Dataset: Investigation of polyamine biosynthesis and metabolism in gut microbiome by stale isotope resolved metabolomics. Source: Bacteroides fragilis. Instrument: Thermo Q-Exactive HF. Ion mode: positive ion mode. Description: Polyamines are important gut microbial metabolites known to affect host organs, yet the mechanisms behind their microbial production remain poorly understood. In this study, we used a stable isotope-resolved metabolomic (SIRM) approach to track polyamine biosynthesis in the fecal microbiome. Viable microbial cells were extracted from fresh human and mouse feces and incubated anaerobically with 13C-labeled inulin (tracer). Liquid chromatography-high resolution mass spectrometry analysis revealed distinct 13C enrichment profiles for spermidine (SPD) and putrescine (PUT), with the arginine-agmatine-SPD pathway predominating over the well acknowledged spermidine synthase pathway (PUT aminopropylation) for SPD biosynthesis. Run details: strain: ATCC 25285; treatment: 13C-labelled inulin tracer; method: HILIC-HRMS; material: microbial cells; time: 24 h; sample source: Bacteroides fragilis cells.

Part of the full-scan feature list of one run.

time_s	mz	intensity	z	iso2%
595	436.1970	4.5e5	-	-
595	310.1134	3.9e5	-	-
595	336.1403	2.2e5	-	-
596	104.1324	8.9e5	-	-
596	88.0399	8.3e5	-	-
596	532.2729	3.4e5	-	-
596	165.1388	3.2e5	-	-
597	315.1584	1.2e6	-	-
597	448.1663	7.2e5	1	-
597	107.0811	6.8e5	-	-
597	332.5618	3.5e5	-	-
597	271.1038	2.5e5	-	-
597	316.1618	1.7e6	1	-
597	561.7625	3.8e5	-	-
597	104.3789	2.8e5	-	-
597	124.0872	2.6e5	-	-
597	208.1188	2.4e5	-	-
598	60.0452	1.2e6	-	-
598	303.1301	2.6e5	-	-
598	415.2301	1.2e6	-	-
598	471.7176	2.5e5	-	-
598	77.0433	2.4e5	-	-
599	480.2253	3.7e5	-	-
599	166.1028	2.2e5	-	-
600	435.1926	1.2e6	-	-
600	303.1777	5.2e5	-	-
600	260.1355	2.5e5	-	-
601	59.0612	1.6e6	-	-
601	175.1079	1.4e6	-	-
601	137.0912	1.1e6	-	-
601	276.1668	9.2e5	1	-
601	416.2333	2.4e5	-	-
601	387.1876	2.3e5	-	-
601	175.1191	7.2e5	-	-
601	607.7737	4.5e5	2	-
601	275.1714	3.8e5	1	34
601	413.3739	3.5e5	-	-
601	185.0769	3.1e5	-	-
601	166.1033	2.8e5	-	-
601	333.1881	2.3e5	-	-
